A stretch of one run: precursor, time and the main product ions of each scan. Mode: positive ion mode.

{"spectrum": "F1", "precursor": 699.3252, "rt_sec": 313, "ions": [[184.0719,60.84],[516.4812,28.68],[601.5172,7.74],[638.4432,31.90],[639.1548,7.97],[640.4462,54.74],[640.4729,39.91],[682.3867,16.48],[697.5198,33.32],[697.5508,100.00]]}

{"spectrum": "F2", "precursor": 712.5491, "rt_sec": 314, "ions": [[184.0734,32.74],[540.4757,19.13],[664.4649,30.20],[701.5596,100.00],[702.5659,15.26],[712.5411,32.35]]}

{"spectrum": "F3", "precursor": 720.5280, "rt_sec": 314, "ions": [[184.0733,6.20],[185.0729,0.93],[262.2552,1.28],[280.2624,1.32],[346.0068,0.51],[432.2580,0.77],[461.7857,1.54],[500.4826,6.38],[501.4827,0.73],[518.4911,6.22],[519.4927,0.93],[621.3380,1.22],[621.3669,0.78],[654.4100,0.91],[680.4311,2.77],[681.4459,0.70],[690.9946,5.94],[691.4986,2.14],[711.5344,0.56],[720.5322,100.00]]}

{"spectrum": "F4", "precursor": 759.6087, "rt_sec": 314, "ions": [[184.0737,23.79],[701.5590,100.00],[759.6143,19.75]]}

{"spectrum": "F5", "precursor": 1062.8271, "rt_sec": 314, "ions": [[184.0741,16.92],[540.4778,8.04],[664.4711,20.29],[701.5577,100.00],[702.5605,10.58],[723.5419,90.58],[724.5380,21.75],[1062.8146,85.40]]}

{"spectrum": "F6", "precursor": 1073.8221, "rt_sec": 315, "ions": [[664.4668,13.34],[723.5433,100.00],[724.5447,11.58],[1073.8137,79.93]]}

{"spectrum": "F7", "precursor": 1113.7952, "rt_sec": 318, "ions": [[664.4627,7.50],[699.5410,3.11],[723.5398,71.14],[724.5458,16.77],[725.5479,2.86],[726.5063,10.33],[800.5311,3.92],[1082.8157,3.57],[1113.7977,100.00]]}

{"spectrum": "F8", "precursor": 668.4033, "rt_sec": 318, "ions": [[159.0815,13.12],[215.1420,4.75],[253.1216,9.11],[361.2742,4.05],[369.3499,5.18],[539.2505,18.13],[595.3154,89.79],[623.3533,12.19],[651.3816,100.00]]}

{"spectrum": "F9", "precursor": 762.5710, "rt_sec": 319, "ions": [[184.0741,13.76],[704.5227,100.00],[723.5430,8.07],[724.5469,6.12],[762.5717,35.57]]}

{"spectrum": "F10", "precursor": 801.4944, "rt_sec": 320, "ions": [[184.0735,16.17],[219.1748,21.84],[596.4733,9.42],[617.4542,13.52],[618.4589,78.29],[741.4436,10.43],[742.4506,100.00]]}

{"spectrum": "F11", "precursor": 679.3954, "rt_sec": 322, "ions": [[59.0639,26.42],[184.0741,100.00],[185.0766,34.85],[186.0782,12.71],[592.4656,4.96],[621.3542,6.90]]}

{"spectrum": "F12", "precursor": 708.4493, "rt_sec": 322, "ions": [[88.1128,100.00],[184.0759,15.38],[185.0755,5.61],[488.4907,6.75],[506.4969,14.76],[593.5104,6.69],[621.3441,24.89],[649.4879,5.44],[679.0097,6.36],[689.5219,12.82],[691.3669,9.63],[705.5036,6.08],[706.1598,6.08]]}

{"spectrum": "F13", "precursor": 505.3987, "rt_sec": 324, "ions": [[59.0635,28.27],[115.0921,1.66],[415.2342,3.16],[422.2496,8.49],[470.3776,3.36],[505.3975,100.00]]}

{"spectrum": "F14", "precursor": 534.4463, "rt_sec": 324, "ions": [[88.1132,78.08],[143.1538,3.70],[307.1102,4.43],[397.0357,7.84],[419.2148,3.45],[439.1353,7.07],[475.2997,8.58],[517.3285,3.84],[517.4344,14.07],[534.4523,100.00]]}

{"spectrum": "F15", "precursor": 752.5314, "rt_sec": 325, "ions": [[146.9807,1.49],[184.0713,0.76],[547.4739,2.53],[569.4526,11.40],[693.4465,13.22],[711.5403,0.86],[752.5211,100.00]]}

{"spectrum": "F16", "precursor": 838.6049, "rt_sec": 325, "ions": [[184.0726,10.46],[780.5534,100.00],[838.6016,28.22]]}

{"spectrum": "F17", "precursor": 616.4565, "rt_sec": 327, "ions": [[104.1056,6.61],[369.3483,9.71],[557.3950,100.00]]}

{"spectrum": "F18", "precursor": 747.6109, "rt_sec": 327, "ions": [[184.0727,73.06],[689.5560,100.00],[729.5852,5.49],[743.5782,5.11]]}

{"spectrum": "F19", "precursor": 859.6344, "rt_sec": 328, "ions": [[413.2659,100.00],[469.3290,11.11],[469.3628,14.18],[718.4485,4.06],[731.5408,4.95],[776.5201,4.57],[777.5140,6.38],[859.6362,44.43]]}

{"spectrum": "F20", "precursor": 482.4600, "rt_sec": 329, "ions": [[252.2689,8.64],[264.2664,100.00],[282.2747,9.67],[282.2883,7.90],[283.1772,7.73],[434.4230,4.12],[446.4415,7.32],[447.4086,7.32],[464.4433,84.77],[465.3795,13.65],[482.4588,14.90]]}

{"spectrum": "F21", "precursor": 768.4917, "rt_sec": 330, "ions": [[162.9541,9.89],[184.0721,86.18],[585.4302,6.48],[709.4211,100.00],[731.5421,4.54],[766.0795,5.42]]}

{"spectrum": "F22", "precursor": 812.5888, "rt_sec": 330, "ions": [[184.0726,11.44],[754.5350,100.00],[812.5827,33.30]]}

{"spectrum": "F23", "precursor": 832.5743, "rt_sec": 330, "ions": [[184.0726,16.49],[607.4121,3.00],[609.2715,1.88],[647.4506,2.14],[687.4857,6.28],[730.5344,8.50],[731.5367,42.26],[732.5408,2.47],[750.5538,1.91],[752.5051,2.86],[774.5658,9.65],[832.5670,100.00]]}

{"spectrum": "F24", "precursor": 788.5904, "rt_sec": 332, "ions": [[184.0732,12.76],[730.5375,100.00],[788.5887,34.94]]}

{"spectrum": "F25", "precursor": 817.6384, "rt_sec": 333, "ions": [[179.1065,6.23],[184.0725,12.35],[219.1744,11.08],[730.5366,100.00],[800.5239,8.90]]}

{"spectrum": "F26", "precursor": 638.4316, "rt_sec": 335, "ions": [[88.1138,27.66],[453.1208,2.81],[509.1839,11.99],[565.2475,8.63],[621.3088,54.98],[638.4315,100.00]]}

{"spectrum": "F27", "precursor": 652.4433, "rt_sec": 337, "ions": [[60.0839,1.05],[101.1118,2.04],[102.1285,24.34],[551.3210,3.17],[635.3580,15.39],[635.3917,1.70],[652.4462,100.00]]}

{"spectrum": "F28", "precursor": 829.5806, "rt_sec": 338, "ions": [[184.0726,4.80],[219.1743,2.08],[552.5042,0.68],[646.4850,1.99],[756.5497,10.84],[770.4786,2.36],[829.5778,100.00]]}

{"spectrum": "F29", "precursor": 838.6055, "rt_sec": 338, "ions": [[184.0731,12.26],[780.5504,100.00],[838.6089,29.69]]}

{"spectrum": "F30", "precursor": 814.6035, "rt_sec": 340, "ions": [[184.0738,11.85],[631.4678,7.21],[755.4590,8.20],[756.5530,100.00]]}

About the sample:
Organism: Homo sapiens
Method: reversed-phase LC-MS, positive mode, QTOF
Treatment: rest
Clinical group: healthy control
Material: plasma
Title: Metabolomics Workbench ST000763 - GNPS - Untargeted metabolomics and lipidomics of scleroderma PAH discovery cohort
